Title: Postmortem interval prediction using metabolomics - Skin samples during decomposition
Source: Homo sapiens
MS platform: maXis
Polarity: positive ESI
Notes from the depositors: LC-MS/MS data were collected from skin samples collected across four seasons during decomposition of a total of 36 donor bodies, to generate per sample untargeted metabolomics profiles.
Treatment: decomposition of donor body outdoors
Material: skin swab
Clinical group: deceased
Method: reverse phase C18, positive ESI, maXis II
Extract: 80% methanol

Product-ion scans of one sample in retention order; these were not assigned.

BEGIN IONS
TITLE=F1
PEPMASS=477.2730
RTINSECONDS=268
98.984 999
99.043 69
100.980 30
105.032 41
116.956 44
116.994 51
117.089 52
123.118 38
163.074 98
183.103 42
197.084 41
199.103 36
209.127 37
214.995 33
227.159 32
231.113 41
233.077 140
233.125 36
239.137 189
240.131 40
241.093 29
250.116 31
257.141 36
262.100 29
267.176 45
275.099 36
290.182 29
295.149 53
305.129 33
316.052 35
335.181 38
343.223 42
356.167 33
443.258 33
455.204 30
475.187 94
END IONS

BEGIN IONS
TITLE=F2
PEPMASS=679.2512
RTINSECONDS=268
119.083 54
125.068 68
133.064 53
151.070 52
153.073 59
153.086 53
166.099 52
177.100 78
207.114 72
238.142 53
245.140 55
259.035 105
260.174 58
278.205 64
283.162 63
333.207 63
337.058 137
337.102 642
338.078 66
338.101 98
339.212 56
351.167 63
351.211 66
355.211 57
362.125 56
365.062 74
365.135 999
366.138 299
367.217 66
433.186 59
443.198 88
465.246 53
533.327 66
544.179 77
628.304 71
677.383 54
END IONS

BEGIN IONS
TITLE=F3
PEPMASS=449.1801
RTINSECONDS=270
94.069 73
98.987 56
127.106 79
143.061 61
149.105 77
151.106 84
165.093 65
170.149 140
171.097 63
211.140 58
216.093 56
225.181 92
227.108 81
238.138 69
245.140 109
246.131 58
259.109 63
259.154 138
260.130 58
261.119 68
284.030 71
387.197 54
394.229 61
407.042 75
408.063 56
412.228 113
415.207 56
415.287 56
429.112 57
429.245 133
433.211 75
433.268 57
447.153 99
447.211 73
447.235 105
449.179 999
END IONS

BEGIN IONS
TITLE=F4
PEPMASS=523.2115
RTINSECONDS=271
97.095 65
98.939 41
113.031 64
117.065 59
127.093 46
137.060 57
139.116 45
177.080 42
183.113 100
233.071 91
251.209 47
271.079 58
281.080 47
283.139 65
295.100 48
321.920 39
334.174 40
352.256 45
390.259 67
401.191 49
403.169 150
404.158 44
419.186 39
425.267 43
449.113 49
451.930 47
463.204 276
464.164 44
471.153 39
485.206 39
488.179 48
509.211 47
520.279 108
521.270 103
521.305 74
523.218 999
END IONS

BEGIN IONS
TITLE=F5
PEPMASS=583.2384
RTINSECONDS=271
89.045 60
123.045 55
143.093 70
156.992 63
160.954 57
162.096 56
163.076 216
164.081 58
167.109 60
173.122 74
181.108 66
183.108 65
201.130 170
209.203 67
222.025 62
228.132 63
235.092 68
251.167 56
261.107 62
295.168 68
315.127 53
334.208 65
337.069 65
365.145 66
369.113 70
373.134 77
378.198 64
399.109 56
426.239 64
463.183 120
523.213 210
524.206 121
548.209 74
572.275 54
581.331 65
583.230 999
END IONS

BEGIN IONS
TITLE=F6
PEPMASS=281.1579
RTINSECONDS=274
95.039 232
95.081 232
97.070 143
98.973 145
98.987 207
107.013 197
107.047 703
108.025 151
116.998 164
117.071 339
123.045 813
133.064 678
137.051 167
143.061 175
147.068 269
147.086 205
172.038 172
173.097 358
187.109 950
198.066 145
199.074 253
201.097 186
207.085 151
211.071 999
212.076 361
213.070 156
213.087 191
225.088 638
239.103 466
247.245 258
263.132 172
263.167 748
264.133 153
265.251 197
279.137 237
279.167 161
END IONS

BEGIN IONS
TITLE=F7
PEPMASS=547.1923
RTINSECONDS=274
104.091 68
111.082 63
125.062 47
133.087 49
165.068 67
175.084 57
184.069 54
190.116 48
215.020 62
219.007 50
227.132 84
233.034 51
233.077 313
233.155 49
261.106 143
262.092 50
262.113 89
285.146 53
309.167 60
313.071 49
321.105 49
331.197 57
335.170 86
337.042 78
337.103 999
338.108 219
359.152 92
360.160 66
365.195 69
383.204 70
448.157 49
514.290 66
523.322 53
527.184 52
530.173 69
545.302 77
END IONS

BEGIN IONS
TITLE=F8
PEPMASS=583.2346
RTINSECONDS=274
121.060 59
127.080 78
163.074 77
164.039 50
175.100 50
189.067 56
241.112 47
249.044 92
253.143 48
267.083 68
267.154 99
308.104 49
311.173 50
321.155 80
325.200 60
337.076 52
343.130 76
343.151 107
347.219 56
366.126 51
379.202 64
403.168 76
406.220 58
420.149 54
421.165 53
431.121 56
431.248 61
441.072 56
463.189 89
464.152 50
523.212 223
524.236 117
550.320 59
581.266 52
581.343 84
583.235 999
END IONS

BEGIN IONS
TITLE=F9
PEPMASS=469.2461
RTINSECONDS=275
100.949 105
116.098 87
139.015 105
139.077 141
150.028 101
151.040 105
151.091 86
155.108 95
199.073 116
203.088 97
211.097 95
227.070 86
233.007 114
233.051 208
233.081 462
241.116 86
243.126 108
257.070 83
259.069 106
261.108 999
262.038 83
262.108 130
263.128 94
277.015 84
277.051 117
279.089 83
283.157 151
334.282 86
347.112 123
355.138 106
360.127 106
367.207 144
381.107 128
395.885 86
453.267 86
467.245 311
END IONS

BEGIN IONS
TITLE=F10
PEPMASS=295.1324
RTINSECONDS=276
95.088 21
98.991 33
107.084 18
125.029 18
126.101 20
128.115 26
153.063 20
153.095 27
163.070 26
165.071 72
168.050 37
175.100 21
179.149 29
181.089 25
182.026 20
183.031 25
183.078 119
191.145 23
193.064 20
209.119 20
211.076 999
212.075 113
213.084 44
221.115 19
223.088 23
225.074 32
233.152 20
237.026 21
237.087 21
238.100 19
259.174 18
267.080 22
277.065 31
277.216 45
279.174 18
295.130 545
END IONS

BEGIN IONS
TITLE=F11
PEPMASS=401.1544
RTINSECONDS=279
145.019 84
161.130 76
163.065 81
164.078 83
175.100 113
177.124 70
183.096 78
184.076 83
189.104 64
195.099 64
199.129 69
211.131 131
212.087 86
213.039 100
219.162 94
227.111 56
233.074 108
245.126 83
249.069 89
253.174 89
257.167 80
263.122 57
295.124 81
315.144 83
356.955 70
365.223 135
384.200 62
385.228 59
385.278 150
386.209 61
399.121 94
399.156 57
399.203 121
399.236 158
399.309 151
401.156 999
END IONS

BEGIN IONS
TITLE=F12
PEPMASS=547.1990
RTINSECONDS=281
87.040 58
137.091 60
147.096 38
152.810 45
165.094 40
171.134 50
177.167 35
215.117 36
217.125 63
225.187 40
227.122 37
233.054 47
233.075 116
235.067 36
247.029 52
251.106 43
255.160 57
256.085 34
261.070 35
268.208 46
293.181 38
307.130 36
309.274 36
325.193 40
327.192 34
335.097 36
337.107 999
338.109 170
339.095 49
347.193 36
357.241 45
375.177 36
502.218 43
511.249 37
527.228 44
544.283 39
END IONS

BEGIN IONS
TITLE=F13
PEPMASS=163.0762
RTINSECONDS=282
105.033 323
121.031 164
142.932 25
163.073 999
END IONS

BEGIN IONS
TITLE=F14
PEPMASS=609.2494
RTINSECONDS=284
128.061 39
133.092 39
167.079 34
171.118 34
179.011 35
212.109 51
221.135 60
225.133 49
227.035 57
227.121 48
227.143 104
261.106 59
277.035 37
278.203 36
293.150 43
337.112 58
347.120 45
353.097 59
353.194 40
369.177 51
370.167 45
387.176 122
429.195 66
469.253 39
489.206 67
489.245 37
490.181 39
490.222 75
507.231 45
520.329 44
549.164 93
549.232 108
551.246 71
607.260 43
607.328 57
609.249 999
END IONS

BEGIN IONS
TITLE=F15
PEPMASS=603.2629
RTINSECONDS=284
117.072 200
165.088 163
166.120 163
169.108 212
179.083 175
179.096 215
183.062 148
187.022 267
205.109 200
208.058 154
227.142 357
242.111 243
246.139 197
261.106 267
262.111 323
267.128 157
269.152 157
287.163 286
288.163 141
291.195 175
303.009 267
307.157 154
311.138 172
337.098 326
338.095 188
355.209 215
365.133 999
377.161 181
387.209 184
392.183 160
468.250 191
527.243 772
566.241 154
568.302 178
583.357 206
600.322 172
END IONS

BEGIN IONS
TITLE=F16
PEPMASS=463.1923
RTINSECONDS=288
96.088 38
139.070 39
147.074 36
179.098 47
215.235 43
225.106 32
227.115 37
233.078 33
240.160 55
245.125 49
251.093 58
257.149 36
259.159 33
261.092 37
263.246 42
273.139 35
286.031 33
309.149 40
311.012 34
313.063 34
319.209 45
338.142 43
347.100 143
348.135 40
365.122 43
381.223 29
411.200 37
425.232 34
430.227 29
432.265 52
443.284 32
458.257 33
460.301 62
461.232 35
461.545 29
463.192 999
END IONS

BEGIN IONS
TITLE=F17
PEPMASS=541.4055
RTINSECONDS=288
87.044 49
89.067 58
137.096 60
159.098 54
181.061 81
185.114 69
198.184 999
199.163 77
199.190 97
200.195 69
233.072 56
241.171 93
242.181 56
242.207 93
249.044 50
268.035 50
291.196 62
297.132 56
299.134 49
299.181 82
330.259 56
365.222 51
393.295 58
423.289 49
480.496 61
507.381 52
519.008 61
523.250 51
523.330 79
524.304 154
524.338 350
524.381 671
525.277 60
525.381 218
539.265 54
539.326 52
END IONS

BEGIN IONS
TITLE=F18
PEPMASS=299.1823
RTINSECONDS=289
95.066 75
107.051 48
109.102 129
123.068 39
126.132 60
127.078 45
133.068 41
137.062 42
137.092 60
151.073 39
175.144 58
196.999 41
208.102 39
223.088 35
223.124 30
233.076 41
239.242 58
240.231 24
240.257 69
241.172 47
256.280 38
257.222 29
261.180 18
263.167 41
263.209 42
265.138 25
279.190 33
279.215 39
280.239 40
281.110 9
281.157 37
299.184 999
END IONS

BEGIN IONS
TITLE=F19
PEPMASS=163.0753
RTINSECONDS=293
105.036 589
163.077 999
END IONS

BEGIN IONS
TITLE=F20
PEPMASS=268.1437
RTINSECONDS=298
85.066 143
111.117 180
127.109 196
133.106 98
145.032 182
161.063 114
167.109 209
168.073 124
171.099 148
171.136 888
172.137 209
174.078 190
177.124 92
179.094 201
190.056 119
191.104 127
202.949 180
205.072 214
207.044 460
208.996 132
219.070 103
221.193 111
225.059 98
225.074 132
231.128 130
233.066 280
234.065 130
249.183 106
251.047 198
251.071 669
251.141 137
251.210 177
252.085 108
259.085 63
265.081 145
268.146 999
END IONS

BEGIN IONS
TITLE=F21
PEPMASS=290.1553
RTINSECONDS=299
105.036 157
124.085 134
152.061 211
158.839 51
159.031 168
171.135 999
172.136 237
174.082 114
183.104 174
187.023 123
189.039 128
190.055 131
199.084 114
207.038 146
207.060 322
227.054 148
231.051 106
233.050 234
233.069 191
240.049 123
251.050 100
251.079 248
252.075 60
253.086 123
255.247 31
259.083 154
263.071 114
263.160 120
271.068 163
271.195 106
273.202 111
277.007 154
277.095 645
281.045 111
290.151 237
END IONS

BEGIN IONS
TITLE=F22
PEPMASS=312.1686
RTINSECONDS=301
112.992 114
121.109 167
139.105 170
149.060 122
150.059 125
155.089 147
161.123 139
163.082 147
171.138 999
183.078 147
186.132 142
189.048 237
195.145 134
195.183 170
207.042 359
209.193 134
211.134 128
218.096 164
231.049 211
233.040 106
233.073 278
241.071 95
249.128 103
251.081 718
251.202 95
253.092 142
275.078 117
275.150 117
275.192 106
277.063 195
277.095 403
292.198 122
293.197 145
295.028 164
295.189 228
310.138 122
END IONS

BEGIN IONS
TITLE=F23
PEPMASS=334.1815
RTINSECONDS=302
98.108 135
100.988 132
101.967 130
105.034 99
106.043 135
119.085 70
128.111 130
149.059 999
150.033 60
150.064 140
168.199 119
171.119 122
171.142 158
174.066 42
179.105 125
184.058 119
215.017 112
216.114 67
223.015 148
227.123 174
233.063 213
242.062 99
243.063 104
244.227 130
246.120 130
249.102 80
251.082 75
274.149 143
277.205 101
289.086 114
315.124 140
317.192 135
END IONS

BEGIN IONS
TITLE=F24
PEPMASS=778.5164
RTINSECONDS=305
81.032 223
129.071 209
171.133 635
173.136 219
209.134 223
222.141 230
227.101 216
239.051 209
239.090 240
261.158 429
279.170 759
289.178 331
301.156 223
315.927 213
339.194 543
339.231 206
349.208 277
350.176 243
353.199 203
358.211 230
399.197 203
421.200 283
444.210 213
557.353 216
601.244 273
661.274 314
699.319 439
700.273 216
721.234 294
721.308 999
722.212 206
722.293 402
765.491 233
775.495 206
776.373 250
778.519 979
END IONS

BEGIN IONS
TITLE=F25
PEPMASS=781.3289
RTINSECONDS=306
131.080 48
152.051 46
153.053 69
168.084 53
169.097 72
171.102 49
171.133 54
179.087 57
204.047 49
211.127 58
234.149 61
257.138 49
279.150 89
279.174 67
303.205 45
332.258 52
339.196 63
347.119 49
409.162 58
409.220 55
416.257 58
422.203 55
437.192 45
471.199 49
481.238 66
482.237 51
541.206 61
541.251 51
545.289 83
601.275 53
661.264 69
693.990 51
721.287 109
721.334 140
722.305 74
781.321 999
END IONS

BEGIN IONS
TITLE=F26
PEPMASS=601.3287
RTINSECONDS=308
133.063 223
136.078 279
163.083 232
171.105 643
171.137 699
177.114 339
181.024 283
189.110 497
191.031 279
192.018 253
227.122 540
228.143 253
257.078 257
257.099 214
261.106 484
288.212 266
299.126 249
353.087 214
355.201 223
365.084 429
365.124 999
365.159 523
374.160 214
388.172 257
413.130 219
413.233 420
429.226 223
451.251 270
491.035 232
566.253 232
583.262 386
583.323 287
589.245 236
598.264 240
598.324 364
599.371 253
END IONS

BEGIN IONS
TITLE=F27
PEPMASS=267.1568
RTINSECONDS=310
98.985 250
113.092 173
149.099 41
165.084 200
171.115 181
173.092 178
181.120 165
241.154 104
249.113 137
267.156 999
END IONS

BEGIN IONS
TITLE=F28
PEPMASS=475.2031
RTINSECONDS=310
89.054 126
90.062 257
117.086 124
133.065 190
149.025 208
149.061 309
159.071 122
161.061 161
163.036 117
163.073 999
164.042 241
181.135 168
183.095 122
185.099 117
204.032 201
237.077 190
245.035 124
245.152 117
257.093 117
261.074 117
263.118 131
267.153 168
268.165 124
279.108 131
281.137 157
283.089 119
283.170 150
336.222 124
341.102 208
355.148 119
355.174 138
371.102 159
413.133 147
442.212 166
473.201 133
473.247 119
END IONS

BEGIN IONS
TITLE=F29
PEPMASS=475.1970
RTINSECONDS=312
89.056 212
97.099 174
133.087 165
141.092 163
143.103 226
149.027 380
163.053 203
163.076 999
164.082 264
181.050 163
181.110 192
193.082 215
211.171 145
223.083 197
228.134 195
229.105 163
233.075 261
237.080 163
238.134 165
239.111 200
239.128 160
257.169 145
261.091 186
262.086 145
263.162 192
266.168 197
269.153 148
271.143 189
273.066 145
295.120 212
363.215 145
404.222 186
437.136 189
441.294 148
473.200 171
473.266 192
END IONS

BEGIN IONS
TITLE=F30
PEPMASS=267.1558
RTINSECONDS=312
98.986 283
107.083 999
125.097 707
181.107 566
189.166 239
195.173 557
197.029 212
199.104 442
209.032 566
223.206 389
237.136 327
249.138 336
249.180 407
250.175 442
264.191 133
265.133 601
265.294 159
END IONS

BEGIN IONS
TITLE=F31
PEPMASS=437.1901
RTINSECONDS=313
95.087 630
112.075 178
149.064 440
153.137 809
155.083 428
177.117 773
189.138 571
198.195 642
225.056 690
227.136 714
267.048 595
267.178 392
271.006 488
271.983 309
282.043 500
319.218 381
331.266 405
334.125 392
361.163 690
375.249 285
377.183 345
391.161 464
399.245 690
401.257 999
419.192 155
419.241 405
434.314 369
435.188 345
435.252 666
435.306 214
END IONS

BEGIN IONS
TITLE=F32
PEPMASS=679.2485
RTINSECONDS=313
98.987 61
105.048 82
117.069 70
169.114 74
186.139 62
221.140 67
225.138 71
239.180 85
243.099 72
245.130 67
247.145 74
289.156 75
313.906 68
319.226 94
321.210 61
330.266 80
337.106 433
337.221 75
338.094 109
338.128 118
339.104 60
363.191 59
365.137 999
366.096 110
366.147 206
397.172 81
414.185 69
453.244 94
471.075 71
473.288 59
491.303 62
522.017 64
542.276 62
597.891 69
625.406 71
677.424 64
END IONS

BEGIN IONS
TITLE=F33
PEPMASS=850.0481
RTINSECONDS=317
167.103 54
167.929 53
171.118 61
191.101 48
195.114 47
226.218 46
227.927 50
247.155 57
247.932 55
254.955 64
263.947 49
292.112 53
292.224 61
298.910 51
320.899 67
366.917 50
367.159 58
379.982 46
411.957 47
425.241 61
431.951 55
432.931 46
452.955 61
471.188 62
523.932 50
528.317 51
543.950 59
553.257 62
581.303 46
675.975 126
729.352 60
807.999 999
808.947 64
809.003 285
847.355 52
850.045 314
END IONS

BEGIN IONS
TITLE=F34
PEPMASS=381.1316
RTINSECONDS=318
99.044 28
110.095 21
150.066 46
160.989 30
169.142 39
176.146 38
177.127 21
183.103 20
192.134 28
211.101 22
213.116 45
217.162 28
233.075 19
235.195 30
244.044 26
265.235 32
277.089 38
289.226 34
292.214 34
295.049 29
303.172 26
308.128 31
311.129 27
323.106 22
323.149 24
331.216 19
337.239 25
340.050 24
361.224 29
365.143 39
365.221 38
365.262 27
365.305 40
366.220 31
379.208 70
381.126 999
END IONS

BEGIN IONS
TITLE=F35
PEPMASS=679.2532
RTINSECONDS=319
105.036 44
126.095 47
129.059 44
145.125 55
167.050 44
170.158 48
173.094 51
209.142 51
222.144 53
245.126 68
271.095 47
291.014 59
295.134 69
313.080 44
321.114 57
321.193 54
337.106 641
338.112 110
351.203 52
365.134 999
365.231 71
366.134 339
366.235 66
367.128 44
374.173 59
381.134 120
382.099 71
396.779 44
415.248 50
431.190 93
475.073 56
511.163 44
523.253 50
597.947 50
677.280 44
677.392 155
END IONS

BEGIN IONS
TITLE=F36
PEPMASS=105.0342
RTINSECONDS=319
105.010 73
105.035 999
105.072 195
END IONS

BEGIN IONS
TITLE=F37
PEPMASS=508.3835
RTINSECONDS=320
132.096 62
177.040 57
199.136 124
219.102 53
226.204 91
233.075 73
237.118 106
241.124 53
253.211 53
258.113 54
270.209 62
270.246 330
271.251 56
279.122 71
299.053 59
314.266 801
315.113 78
315.185 86
315.222 56
315.254 199
326.179 55
327.221 53
358.294 923
359.292 297
388.227 55
402.315 999
403.320 310
445.257 54
446.302 59
446.355 183
447.358 124
448.346 96
455.302 55
471.346 78
490.365 248
508.389 485
END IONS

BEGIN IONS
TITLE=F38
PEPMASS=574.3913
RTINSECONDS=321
103.055 12
125.091 14
163.114 13
171.039 12
173.067 21
199.159 13
203.182 11
205.086 11
217.102 54
219.148 12
227.132 28
245.122 34
245.148 13
250.084 11
257.098 16
261.107 65
262.094 14
313.133 11
332.266 11
335.222 17
337.101 94
338.098 22
355.207 13
358.301 17
364.125 15
365.137 81
366.149 18
369.238 14
381.283 12
387.244 18
397.214 20
404.168 12
460.213 14
487.797 14
553.321 12
574.387 999
END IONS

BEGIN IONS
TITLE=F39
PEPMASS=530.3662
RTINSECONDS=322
91.072 78
98.990 96
125.095 112
173.054 78
184.091 85
186.104 117
187.100 83
199.170 114
207.054 80
213.114 70
217.082 74
220.063 66
227.133 78
229.135 64
239.164 70
241.078 96
245.096 115
251.078 67
253.140 78
253.224 80
261.115 135
267.139 96
298.226 83
301.166 69
313.198 112
314.182 69
324.224 74
329.968 80
335.226 64
361.717 88
393.235 69
501.309 75
510.327 66
511.193 78
513.222 86
530.364 999
END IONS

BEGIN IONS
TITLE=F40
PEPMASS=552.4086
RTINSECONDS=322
149.069 249
149.092 213
155.109 213
161.024 201
168.050 245
177.115 415
179.108 292
179.180 221
185.100 229
214.149 225
215.112 194
215.137 304
233.975 221
237.082 197
245.052 201
245.130 391
253.214 363
277.157 225
314.270 608
315.121 205
358.273 332
358.306 963
359.308 537
397.192 253
402.322 999
418.186 209
429.245 249
439.187 217
446.337 616
447.313 194
494.186 237
515.249 197
521.031 190
534.356 197
549.354 269
550.371 237
END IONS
